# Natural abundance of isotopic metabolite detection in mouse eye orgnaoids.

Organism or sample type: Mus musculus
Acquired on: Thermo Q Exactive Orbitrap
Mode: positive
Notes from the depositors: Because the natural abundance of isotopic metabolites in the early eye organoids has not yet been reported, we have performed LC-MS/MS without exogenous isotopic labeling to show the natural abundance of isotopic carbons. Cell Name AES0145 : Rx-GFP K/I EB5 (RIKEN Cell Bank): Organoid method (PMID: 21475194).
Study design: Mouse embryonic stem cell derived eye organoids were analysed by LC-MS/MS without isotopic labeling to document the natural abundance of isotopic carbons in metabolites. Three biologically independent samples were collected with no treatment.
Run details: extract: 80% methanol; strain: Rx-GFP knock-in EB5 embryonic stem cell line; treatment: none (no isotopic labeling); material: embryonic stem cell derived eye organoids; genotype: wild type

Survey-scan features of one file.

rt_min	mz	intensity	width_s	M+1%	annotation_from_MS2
14.01	64.0159	8.4e7	6	2
14.01	105.0422	3.4e7	8	-
14.04	146.0187	2.4e7	10	-
14.04	228.0216	2.6e6	23	7
14.06	104.9922	1.1e8	8	-
14.06	64.0159	7.3e7	11	3
14.09	77.0701	9.8e6	6	-
14.09	104.9885	9.4e5	11	-
14.14	77.0700	1.5e7	15	-
14.17	268.9923	2.3e6	10	-
14.17	293.9625	8.5e5	142	32
14.23	64.0159	4.4e7	15	-
14.25	226.9876	1.7e7	150	-
14.25	105.0422	1.5e7	10	-
14.31	332.9515	1.1e6	13	-
14.31	376.9412	1.0e6	15	-
14.33	128.9534	3.6e7	95	1
14.33	123.0552	1.1e7	32	-
14.33	62.9819	4.0e6	23	-
14.33	250.9488	4.0e6	11	-
14.33	90.0913	3.6e6	21	-
14.33	265.1116	3.4e6	10	12
14.33	144.9273	2.6e6	23	-
14.33	210.9563	2.0e6	11	-
14.33	310.0397	2.0e6	15	8
14.33	329.0063	1.0e6	18	16
14.33	106.9714	1.0e6	31	-
14.33	392.0426	9.9e5	11	-
14.33	234.9174	8.6e5	18	-
14.36	83.0603	5.2e6	26	-
14.36	168.9458	1.0e6	20	-
14.42	206.0550	1.5e7	53	-
14.42	228.0369	3.3e6	34	-
14.42	247.0036	1.4e6	38	13
14.42	288.0578	8.7e5	34	-
14.47	132.1018	2.4e7	28	-	C6H14NO2+
14.47	77.0701	2.3e7	24	-
14.47	90.0913	3.9e6	7	-
14.50	123.0552	1.4e7	15	-
14.52	206.0272	8.7e5	144	11
14.72	77.0701	2.5e7	18	-
14.74	90.0913	3.8e6	10	-
14.77	222.0288	9.5e5	64	-
14.85	90.0550	7.3e6	18	-
14.94	156.0766	1.6e6	81	-
14.96	184.0731	3.5e7	76	5	C5H15NO4P+
15.05	90.0549	6.9e6	12	-
15.29	77.0701	2.8e7	31	-
15.29	90.0549	8.1e6	31	-
15.29	83.0603	5.8e6	65	-
15.38	77.0701	3.0e7	18	-
15.38	84.0444	4.4e6	144	-	C4H6NO+
15.54	157.1698	1.3e7	35	8	4-Amino-2,2,6,6-tetramethylpyridine, C9H20N2 [M+H]+
15.57	90.0913	4.4e6	33	-
15.57	117.1117	2.6e6	209	-
15.60	308.0905	1.5e6	129	-
15.63	123.0552	1.6e7	109	-
15.63	86.0964	3.8e6	140	-	C5H12N+
15.68	77.0701	2.5e7	5	-
15.74	132.1018	2.9e7	113	-	C6H14NO2+
15.74	118.0862	1.3e7	139	-
15.74	90.0549	7.6e6	10	-
15.79	90.0550	7.5e6	10	-
15.82	90.0913	4.9e6	15	-
15.99	83.0603	5.7e6	23	-
15.99	90.0913	4.2e6	12	-
16.01	77.0701	2.7e7	31	-
16.01	90.0549	7.7e6	35	-
16.04	134.0906	3.6e6	168	-
16.04	203.1500	2.9e6	60	8
16.21	77.0701	2.6e7	27	-
16.21	83.0603	5.2e6	22	-
16.23	90.0913	4.7e6	25	-
16.43	165.0507	1.3e7	101	-
16.65	207.1343	1.1e6	321	-
16.68	90.0550	7.3e6	10	-
16.68	84.0444	3.3e6	26	-
16.84	90.0913	4.6e6	34	-
16.87	175.1187	1.8e8	18	-	Arginine, C6H14N4O2 [M+H]+
16.87	197.1006	4.1e6	46	5
16.87	84.0807	1.9e6	13	-
16.87	257.1091	1.3e6	57	12
16.95	70.0652	1.2e6	163	-
16.98	77.0701	2.6e7	34	-
16.98	83.0603	5.7e6	38	-
17.03	175.1187	2.1e8	10	7	Arginine, C6H14N4O2 [M+H]+
17.03	130.0862	4.1e7	18	-	C6H12NO2+
17.03	176.1162	2.7e6	49	-
17.06	349.2297	1.5e6	37	-
17.11	175.1250	9.9e5	41	-
17.14	123.0552	1.5e7	41	-
17.14	129.1021	3.1e6	21	-
17.17	175.1186	2.0e8	13	-	Arginine, C6H14N4O2 [M+H]+
17.17	147.1126	1.7e8	44	-
17.17	130.0862	5.4e7	30	6	C6H12NO2+
17.17	246.1809	8.6e6	34	9	C11H24N3O3+
17.17	90.0912	3.9e6	8	-
17.17	174.1310	1.4e6	148	-
17.19	83.0603	5.2e6	47	-
17.19	70.0652	1.5e6	25	-
17.25	129.1022	3.2e6	28	6
17.25	148.1097	1.2e6	43	-
17.25	315.1869	1.2e6	49	20
17.27	148.1159	1.2e7	44	5
17.27	147.1078	1.0e6	31	-
17.33	90.0913	4.1e6	7	-
17.36	90.0549	7.9e6	18	-
17.36	84.0807	5.3e6	57	-	C5H10N+
17.36	147.1065	1.1e6	41	-
17.38	175.1187	1.5e8	18	-	Arginine, C6H14N4O2 [M+H]+
17.38	229.1030	5.1e6	61	10
17.38	147.1187	1.1e6	41	-
17.41	189.1595	6.7e6	49	9	C9H21N2O2+
17.58	357.2488	3.4e6	38	17
17.63	77.0701	2.5e7	20	-
17.85	90.0913	4.3e6	33	-
17.88	175.1187	5.4e7	18	-	Arginine, C6H14N4O2 [M+H]+
17.88	203.2228	1.3e7	92	9	Spermine, C10H26N4 [M+H]+
18.07	369.2487	1.6e6	25	19
18.26	90.0549	8.3e6	43	-
18.31	165.0507	2.5e7	102	-
18.31	208.1376	9.2e6	367	-
18.31	94.0450	8.8e5	93	-
18.51	90.0913	6.0e6	38	-
18.73	132.1018	3.4e7	243	-	C6H14NO2+
18.73	90.0549	1.0e7	30	-
18.84	77.0701	4.0e7	7	-
18.92	123.0552	1.7e7	120	-	Nicotinamide, C6H6N2O [M+H]+
19.00	165.0507	2.7e7	28	2
19.00	206.0772	4.4e6	104	-
19.00	225.0717	2.9e6	197	-
19.00	166.0514	2.9e6	186	-
19.00	124.0239	1.3e6	148	-
19.08	83.0603	7.3e6	33	-
19.11	90.0913	7.3e6	38	-
19.11	92.0890	6.5e6	76	-
19.11	146.0810	4.6e6	74	-	C6H12NO3+
19.25	134.0906	4.5e6	141	-
19.41	90.0913	6.8e6	16	-
19.44	92.0890	6.7e6	57	-
19.46	206.1517	1.0e7	30	22
19.60	165.0507	2.2e7	28	-
19.74	83.0603	8.4e6	43	-
19.82	90.0550	1.0e7	11	-
19.85	116.0706	1.7e7	359	-	C5H10NO2+
19.85	134.0906	5.2e6	56	-
19.87	90.0549	1.2e7	13	-
19.90	146.0811	6.6e6	57	-	C6H12NO3+
19.98	90.0913	7.7e6	41	-
20.17	90.0913	7.2e6	8	-
20.26	218.1859	8.3e5	29	-
20.28	77.0701	4.7e7	25	-
20.28	90.0550	1.2e7	11	-
20.37	90.0549	1.3e7	15	-
20.39	116.0706	1.7e7	20	-
20.42	90.0913	8.8e6	11	-
20.69	90.0913	1.5e7	20	-
